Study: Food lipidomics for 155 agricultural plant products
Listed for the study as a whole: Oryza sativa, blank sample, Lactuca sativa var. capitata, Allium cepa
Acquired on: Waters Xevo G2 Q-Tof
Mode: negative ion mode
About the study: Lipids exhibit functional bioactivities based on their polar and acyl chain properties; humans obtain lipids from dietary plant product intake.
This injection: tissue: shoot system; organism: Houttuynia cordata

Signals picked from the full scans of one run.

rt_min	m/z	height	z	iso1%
9.42	920.778	1.1e3	-	-
9.42	109.039	1.0e3	-	-
9.43	919.777	1.2e3	-	-
9.44	1015.832	1.9e3	1	58
9.47	1104.952	1.2e3	-	-
9.49	377.309	9.6e2	-	-
9.50	1101.945	1.2e4	1	94
9.55	299.202	1.3e3	-	-
9.55	109.039	9.7e2	-	-
9.56	299.196	1.3e3	-	-
9.58	158.975	1.4e3	-	-
9.58	377.305	1.4e3	-	-
9.63	1003.872	1.2e3	-	-
9.68	158.975	1.1e3	-	-
9.68	1115.958	1.1e3	-	-
9.72	299.200	1.2e3	1	25
9.73	1002.841	1.5e3	1	97
9.75	299.204	1.3e3	-	-
9.77	180.838	1.8e3	-	-
9.80	109.039	1.1e3	-	-
9.85	1130.979	3.0e3	-	-
9.86	1129.976	2.7e3	-	-
9.87	299.200	1.1e3	-	-
9.88	1131.980	1.0e3	-	-
9.92	377.300	1.2e3	-	-
9.93	947.809	2.1e3	1	76
9.95	158.976	1.4e3	-	-
9.95	109.040	1.2e3	-	-
9.95	299.201	1.1e3	-	-
9.98	377.306	1.0e3	-	-
10.10	1031.907	9.7e2	-	-
10.14	377.306	1.0e3	-	-
10.16	180.839	1.2e3	-	-
10.29	299.203	1.1e3	-	-
10.33	299.195	1.2e3	-	-
10.36	180.839	1.5e3	-	-
10.37	377.304	9.6e2	-	-
10.57	180.840	1.8e3	-	-
10.73	109.042	1.2e3	-	-
10.78	158.973	1.2e3	-	-
10.84	158.975	1.3e3	-	-
10.84	180.839	1.4e3	-	-
10.87	299.198	1.1e3	-	-
10.99	158.975	1.4e3	1	15
11.02	144.884	1.2e3	-	-
11.04	109.041	1.1e3	-	-
11.11	176.843	2.1e3	-	-
11.11	142.881	9.6e2	-	-
11.14	158.976	1.1e3	-	-
11.18	299.201	1.2e3	-	-
11.21	158.974	1.1e3	-	-
11.28	180.840	1.8e3	-	-
11.32	100.934	1.4e3	-	-
11.39	158.975	1.3e3	-	-
11.41	299.202	9.7e2	-	-
11.58	299.202	1.0e3	-	-
11.63	180.840	1.4e3	-	-
11.66	320.717	1.1e3	-	-
11.84	158.976	1.2e3	-	-
11.91	100.934	1.4e3	-	-
11.92	180.840	1.9e3	-	-
12.01	299.206	9.8e2	-	-
12.04	158.975	1.3e3	-	-
12.17	100.933	1.7e3	-	-
12.32	109.041	1.5e3	-	-
12.36	299.202	1.2e3	-	-
12.38	322.717	1.1e3	-	-
12.38	158.976	1.0e3	-	-
12.45	180.840	1.1e3	-	-
12.47	100.934	1.1e3	-	-
12.50	180.840	1.3e3	-	-
12.53	109.041	9.9e2	-	-
12.59	180.840	1.4e3	-	-
12.62	100.934	9.8e2	-	-
12.66	180.841	1.1e3	-	-
12.68	158.974	9.5e2	-	-
12.75	180.839	1.5e3	-	-
12.78	180.842	1.1e3	-	-
12.83	180.841	1.4e3	-	-
12.85	176.846	1.6e3	-	-
12.86	180.838	1.2e3	-	-
13.05	178.842	3.1e3	-	-
13.11	180.840	1.5e3	-	-
13.18	174.959	9.6e2	-	-
13.24	219.846	1.0e3	-	-
13.47	134.865	1.1e3	-	-
13.54	191.020	9.8e2	-	-
13.81	180.841	1.1e3	-	-
13.86	109.041	1.1e3	-	-
13.99	191.018	9.8e2	-	-
13.99	180.841	1.1e3	-	-
14.04	134.862	1.0e3	-	-
14.12	176.844	1.6e3	-	-
14.25	219.845	9.5e2	-	-
14.33	176.845	1.1e3	-	-
14.39	219.844	9.9e2	-	-
14.44	176.844	1.4e3	-	-
